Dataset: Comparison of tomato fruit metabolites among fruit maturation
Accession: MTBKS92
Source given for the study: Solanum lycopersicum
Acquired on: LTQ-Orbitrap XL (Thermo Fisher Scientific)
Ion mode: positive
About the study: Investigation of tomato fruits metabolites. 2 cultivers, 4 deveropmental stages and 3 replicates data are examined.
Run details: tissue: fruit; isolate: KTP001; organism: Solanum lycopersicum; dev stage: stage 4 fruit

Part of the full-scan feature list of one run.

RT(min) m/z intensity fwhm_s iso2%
14.94 343.139 7.9e4 11 -
14.94 214.180 6.8e4 13 -
14.94 199.184 5.7e4 15 -
14.94 495.184 5.6e4 13 -
14.94 465.281 5.0e4 11 -
14.94 518.259 4.5e4 16 -
14.94 145.101 3.7e4 13 -
14.97 258.170 3.2e5 22 -
14.97 455.191 2.9e5 13 -
14.97 165.091 7.1e4 16 -
14.97 419.170 6.8e4 13 -
14.97 414.233 6.3e4 11 -
15.00 455.249 5.7e4 11 -
15.00 472.275 3.7e4 7 -
15.00 578.399 3.5e4 11 -
15.06 368.228 6.0e4 17 -
15.06 578.201 4.3e4 36 -
15.09 189.149 7.8e4 13 -
15.09 153.127 5.0e4 24 -
15.09 171.138 4.6e4 15 -
15.16 436.342 5.4e4 145 -
15.19 207.138 2.4e5 11 -
15.22 247.190 6.6e4 16 -
15.22 544.232 5.0e4 11 -
15.25 212.164 1.2e5 11 -
15.25 578.156 4.1e4 15 -
15.28 630.277 7.7e4 9 -
15.28 454.164 4.1e4 11 -
15.31 414.233 4.9e4 13 -
15.31 364.233 4.9e4 40 -
15.31 578.134 4.8e4 9 -
15.34 578.022 5.0e4 14 -
15.37 195.088 3.5e5 148 -
15.37 241.143 3.9e4 23 -
15.40 286.111 1.3e5 11 -
15.40 329.159 1.2e5 14 -
15.40 378.176 1.1e5 14 -
15.40 251.185 9.6e4 31 -
15.40 181.086 4.3e4 16 -
15.43 167.107 1.7e5 11 -
15.43 364.197 1.6e5 12 -
15.43 185.117 1.3e5 14 -
15.43 347.170 1.2e5 12 -
15.43 392.228 3.7e4 20 -
15.46 121.101 7.9e4 14 -
15.46 412.179 5.7e4 34 -
15.46 578.053 5.7e4 12 -
15.49 282.079 3.0e5 12 -
15.49 127.039 2.5e5 396 -
15.49 303.090 4.8e4 27 -
15.52 319.139 2.0e5 14 -
15.52 231.050 1.3e5 14 -
15.52 301.128 8.6e4 12 -
15.52 515.224 3.8e4 11 -
15.54 394.095 1.7e5 11 -
15.54 273.076 1.0e5 12 -
15.54 578.009 5.2e4 11 -
15.54 577.971 4.0e4 29 -
15.54 577.951 3.6e4 12 -
15.60 199.176 6.4e4 18 -
15.60 209.154 3.5e4 11 -
15.63 201.112 6.3e4 16 -
15.63 380.191 5.6e4 13 -
15.63 245.138 4.5e4 22 -
15.66 314.139 1.0e5 13 -
15.66 371.206 4.8e4 20 -
15.66 520.333 4.3e4 16 -
15.70 476.191 5.3e4 14 -
15.72 533.259 9.8e4 18 -
15.72 642.277 4.5e4 11 -
15.72 577.882 3.9e4 7 -
15.79 290.232 6.3e4 11 -
15.79 578.141 4.2e4 24 -
15.79 127.112 3.6e4 15 -
15.82 326.988 4.7e4 7 -
15.85 227.164 1.4e5 18 -
15.85 312.123 6.2e4 13 -
15.85 492.186 4.4e4 11 -
15.85 578.099 4.2e4 26 -
15.88 273.076 5.7e4 13 -
15.91 263.185 5.4e4 11 -
15.91 360.108 4.2e4 9 -
15.94 578.048 3.7e4 22 -
15.97 199.180 1.2e5 44 -
15.97 201.148 6.6e4 11 -
15.97 235.185 6.5e4 16 -
15.97 235.176 6.5e4 7 -
15.97 414.233 4.5e4 12 -
15.97 102.090 4.2e4 11 -
16.00 638.265 1.4e5 12 -
16.00 408.259 6.0e4 12 -
16.00 124.039 4.8e4 14 -
16.00 363.201 3.9e4 11 -
16.03 199.182 6.0e4 7 -
16.03 380.228 4.4e4 14 -
16.09 858.267 5.8e4 12 -
16.09 327.017 5.4e4 39 -
16.12 250.191 5.0e4 12 -
16.12 679.187 4.8e4 12 -
16.14 265.143 2.1e5 12 -
16.14 451.123 1.6e5 12 -
16.14 289.071 9.0e4 12 -
16.14 444.223 5.6e4 12 -
16.14 578.080 3.8e4 25 -
16.17 738.282 4.7e4 8 -
16.20 325.113 1.7e5 10 -
16.20 689.335 4.1e4 12 -
16.26 145.050 2.6e5 28 -
16.26 578.034 5.0e4 11 -
16.29 638.244 1.1e5 11 -
16.29 578.059 3.5e4 23 -
16.32 303.090 2.6e5 14 -
16.32 290.196 6.8e4 102 -
16.32 578.213 3.6e4 9 -
16.35 509.176 5.8e4 13 -
16.35 578.142 4.1e4 25 -
16.35 578.243 3.5e4 26 -
16.38 446.181 8.8e4 11 -
16.38 662.287 6.8e4 13 -
16.38 327.011 5.6e4 7 -
16.38 148.638 3.9e4 16 -
16.41 247.133 4.7e4 16 -
16.41 427.196 4.5e4 14 -
16.44 578.126 3.7e4 27 -
16.47 627.382 5.2e4 14 -
16.50 282.112 1.9e5 13 -
16.50 327.007 4.5e4 14 -
16.50 578.089 4.0e4 11 -
16.56 533.259 2.9e5 13 -
16.56 371.206 1.7e5 13 -
16.56 199.180 9.1e4 25 -
16.56 209.154 6.9e4 16 -
16.56 550.286 4.5e4 11 -
16.56 515.224 4.5e4 14 -
16.59 301.074 7.2e4 10 -
16.59 273.076 6.4e4 12 -
16.59 199.183 5.9e4 12 -
16.59 577.965 3.8e4 9 -
16.59 577.944 3.7e4 9 -
16.62 303.050 2.2e5 10 -
16.62 348.186 1.2e5 10 -
16.64 535.275 1.4e5 10 -
16.64 373.222 5.4e4 14 -
16.64 299.058 5.2e4 12 -
16.64 465.103 4.9e4 10 -
16.64 211.169 4.3e4 14 -
16.64 169.122 4.2e4 16 -
16.70 521.135 3.9e4 12 -
16.73 235.175 3.6e4 38 -
16.73 348.274 3.5e4 9 -
16.79 146.081 8.3e4 155 -
16.79 327.023 6.0e4 33 -
16.79 770.432 4.8e4 9 -
16.79 274.201 4.0e4 11 -
16.79 622.307 3.9e4 7 -
16.79 577.819 3.5e4 47 -
16.79 348.202 3.5e4 7 -
16.86 577.865 4.1e4 26 -
16.92 304.248 9.6e4 20 -
16.92 577.983 4.1e4 18 -
16.95 577.969 4.0e4 18 -
16.95 435.128 3.7e4 15 -
17.01 145.050 2.4e5 71 -
17.01 597.181 3.9e4 15 -
17.04 315.134 1.0e5 11 -
17.04 577.715 4.0e4 22 -
17.07 462.176 8.7e4 13 -
17.07 436.218 7.2e4 11 -
17.07 199.178 7.0e4 18 -
17.07 577.795 3.6e4 22 -
17.10 327.030 5.6e4 20 -
17.10 662.287 3.9e4 11 -
17.16 580.160 2.1e5 15 -
17.16 380.191 4.1e4 9 -
17.19 470.260 4.8e4 13 -
17.19 213.149 4.7e4 42 -
17.19 577.773 3.5e4 20 -
17.22 199.180 1.0e5 54 -
17.22 503.249 6.2e4 11 -
17.22 577.732 3.9e4 16 -
17.22 509.296 3.5e4 9 -
17.25 492.244 3.7e4 9 -
17.31 610.395 2.2e5 11 -
17.31 325.113 1.8e5 11 -
17.31 457.155 1.7e5 11 -
17.31 163.060 7.4e4 16 -
17.31 1228.596 6.4e4 12 -
17.31 533.775 4.3e4 9 -
17.34 207.138 6.0e4 12 -
17.34 577.670 3.9e4 7 -
17.37 473.202 1.0e5 11 -
17.37 490.228 4.8e4 9 -
17.40 523.138 1.6e5 12 -
17.40 679.187 4.0e4 11 -
17.43 282.079 5.5e4 11 -
17.43 327.018 5.1e4 11 -
17.43 151.096 3.7e4 49 -
17.46 207.159 2.0e5 22 -
17.46 286.111 6.0e4 16 -
17.49 252.217 6.7e4 19 -
17.52 581.187 1.3e5 10 -
17.54 563.176 6.0e4 10 -
17.57 449.108 9.6e4 10 -
17.57 348.274 7.0e4 19 -
17.57 327.037 6.1e4 17 -
17.57 578.092 4.3e4 17 -
17.60 436.218 1.1e5 12 -
17.60 325.057 7.1e4 12 -
17.60 633.142 4.8e4 13 -
17.60 327.042 4.8e4 12 -
17.60 578.042 3.9e4 12 -
17.60 577.973 3.8e4 22 -
17.60 428.210 3.7e4 19 -
17.63 724.266 1.3e5 10 -
17.63 371.206 4.1e4 12 -
17.63 434.238 3.9e4 22 -
17.68 578.109 5.8e4 14 -
17.68 129.055 3.5e4 26 -
17.71 327.029 7.7e4 14 -
17.71 578.137 5.3e4 13 -
17.71 330.134 4.9e4 14 -
17.71 535.202 4.1e4 12 -
17.71 578.120 3.5e4 31 -
17.74 177.055 4.6e4 9 -
17.74 578.191 4.4e4 11 -
17.74 578.268 3.6e4 16 -
17.80 327.019 5.1e4 14 -
17.80 578.238 3.7e4 26 -
17.80 578.257 3.6e4 11 -
17.83 235.185 4.5e4 16 -
17.83 235.175 3.7e4 16 -
17.86 578.340 4.4e4 7 -
17.92 235.175 4.0e4 23 -
17.95 199.178 4.8e4 12 -
17.98 327.023 5.1e4 9 -
17.98 492.186 3.9e4 9 -
17.98 578.071 3.6e4 10 -
18.01 727.208 1.3e5 12 -
18.01 219.138 5.8e4 12 -
18.03 199.183 6.2e4 20 -
18.06 320.207 4.0e4 13 -
18.10 327.049 4.3e4 11 -
18.16 199.185 6.4e4 11 -
18.16 327.045 6.1e4 9 -
18.16 578.148 4.3e4 14 -
18.16 212.164 3.7e4 18 -
18.19 592.224 1.3e5 13 -
18.19 807.356 6.9e4 11 -
18.22 506.202 1.3e5 13 -
18.22 371.316 6.9e4 947 -
18.22 578.190 4.1e4 18 -
18.31 327.029 5.5e4 13 -
18.34 396.184 7.0e4 11 -
18.34 235.185 6.3e4 33 -
18.34 237.187 4.0e4 201 -
18.37 578.260 4.0e4 15 -
18.40 288.126 3.6e4 9 -
18.43 209.154 7.7e4 15 -
18.46 371.206 1.1e5 15 -
18.46 448.211 7.8e4 13 -
18.46 416.264 3.7e4 18 -
18.49 305.105 6.6e4 13 -
18.52 327.035 5.9e4 36 -
18.55 472.175 5.9e4 11 -
18.55 569.186 5.5e4 11 -
18.55 352.233 5.2e4 51 -
18.58 199.184 5.4e4 13 -
18.58 578.493 4.5e4 22 -
18.61 199.180 9.6e4 81 -
18.61 215.128 4.2e4 142 -
18.61 698.302 3.9e4 11 -
18.64 344.149 2.6e5 13 -
18.64 506.202 1.3e5 11 -
18.64 201.127 8.5e4 11 -
18.64 812.443 6.1e4 9 -
18.64 219.138 3.6e4 13 -
18.67 436.342 5.0e4 191 -
18.67 199.176 3.5e4 11 -
18.70 499.123 2.5e5 11 -
18.70 517.134 2.5e5 11 -
18.70 199.097 3.6e4 44 -
18.73 1003.403 1.2e5 13 -
18.76 578.526 3.5e4 26 -
18.79 788.443 5.6e4 11 22
18.83 435.128 2.3e5 13 -
18.83 273.076 1.4e5 13 -
18.83 631.312 6.3e4 9 -
18.83 289.071 4.7e4 11 -
18.91 772.448 1.6e5 13 -
18.91 623.315 9.1e4 13 -
18.91 303.090 7.1e4 13 -
18.98 327.016 7.3e4 15 -
18.98 774.275 5.0e4 11 -
18.98 610.395 4.8e4 11 -
18.98 614.310 4.6e4 7 -
18.98 578.423 4.3e4 18 -
19.01 440.249 5.7e4 11 -
19.01 754.437 5.0e4 11 -
19.01 458.159 4.1e4 9 -
19.01 634.395 3.6e4 9 -
19.04 325.113 2.2e5 9 -
19.04 652.406 2.1e5 9 -
19.04 976.511 4.3e4 8 -
19.04 1270.607 3.9e4 11 -
19.04 432.698 3.5e4 8 -
19.07 115.039 4.4e4 41 -
19.07 578.363 4.4e4 17 -
19.10 199.180 1.0e5 24 -
19.10 110.060 6.7e4 19 -
19.13 343.102 5.3e4 9 -
19.13 713.347 4.1e4 9 -
19.16 841.351 1.8e5 11 10
19.16 568.239 6.1e4 9 -
19.16 578.388 4.2e4 5 -
19.19 952.511 3.6e4 11 -
19.26 628.406 2.5e5 11 -
19.26 457.155 2.2e5 13 -
19.26 325.113 2.0e5 11 -
19.26 772.448 9.4e4 13 -
19.26 163.060 8.3e4 33 -
19.26 610.395 5.4e4 13 -
19.26 542.780 4.4e4 13 -
19.26 578.234 4.3e4 26 -
19.26 623.808 3.6e4 8 -
19.26 578.253 3.5e4 37 -
19.29 327.032 6.5e4 21 -
19.29 695.292 5.3e4 15 -
19.29 273.076 4.8e4 13 -
19.29 362.217 4.7e4 223 -
19.29 259.081 4.1e4 26 -
19.32 578.241 4.8e4 37 -
19.32 660.250 3.8e4 10 -
19.32 578.288 3.6e4 32 -
19.32 578.191 3.5e4 13 -
19.35 487.123 1.6e5 11 -
19.35 163.133 1.0e5 811 -
19.35 327.035 3.8e4 20 -
19.38 505.134 5.4e4 9 -
19.41 595.166 1.7e5 9 -
19.41 462.227 9.5e4 11 -
19.41 492.244 6.8e4 9 -
19.41 235.176 5.5e4 35 -
19.41 235.186 3.6e4 33 -
19.44 578.316 4.8e4 26 -
19.47 499.123 2.9e5 11 -
19.47 199.181 1.1e5 47 -
19.47 517.134 5.9e4 11 -
19.47 327.023 4.9e4 9 -
19.50 537.124 6.0e4 13 -
19.50 431.137 4.7e4 11 -
19.50 283.154 3.6e4 22 -
19.53 239.164 5.7e4 26 -
19.53 292.212 4.8e4 11 -
19.62 578.216 3.7e4 16 -
19.72 325.092 2.0e5 11 -
19.72 507.150 1.7e5 11 -
19.72 235.184 8.4e4 15 -
19.72 524.176 6.2e4 9 -
19.72 368.191 5.4e4 13 -
19.72 195.123 4.6e4 20 -
19.72 435.223 3.6e4 9 -
19.75 273.170 9.5e4 13 -
19.75 163.039 6.2e4 13 -
19.75 255.159 5.9e4 72 -
19.75 327.018 5.7e4 9 -
19.75 225.112 3.8e4 36 -
19.75 578.264 3.6e4 18 -
19.75 688.302 3.5e4 11 -
19.78 592.224 5.9e4 11 -
19.78 199.175 5.5e4 27 -
19.81 665.282 1.7e5 13 -
19.81 578.134 4.9e4 15 -
19.84 327.012 4.6e4 5 -
19.90 625.176 5.6e4 11 -
19.96 474.233 3.5e4 10 -
20.01 513.197 5.8e4 10 -
20.04 677.282 1.7e5 10 -
20.04 199.183 5.4e4 8 -
20.07 679.297 2.9e5 12 8
20.07 695.292 2.8e5 12 8
20.07 327.006 4.4e4 19 -
20.07 340.152 3.6e4 12 -
20.07 578.275 3.6e4 39 -
20.10 814.458 2.0e5 10 -
20.10 295.102 9.7e4 9 -
20.10 644.320 9.4e4 9 -
20.10 325.113 5.6e4 10 -
20.10 457.155 3.8e4 10 -
20.10 652.405 3.6e4 7 -
20.13 199.180 1.0e5 42 -
20.13 610.395 4.3e4 10 -
20.16 578.043 4.4e4 10 -
20.22 311.222 7.3e4 13 -
20.25 293.211 5.9e4 15 -
20.31 325.092 6.2e4 28 -
20.31 489.139 3.9e4 7 -
20.31 578.475 3.6e4 11 -
20.37 290.142 2.5e5 13 -
20.37 578.607 3.7e4 15 -
20.40 102.055 2.3e5 212 -
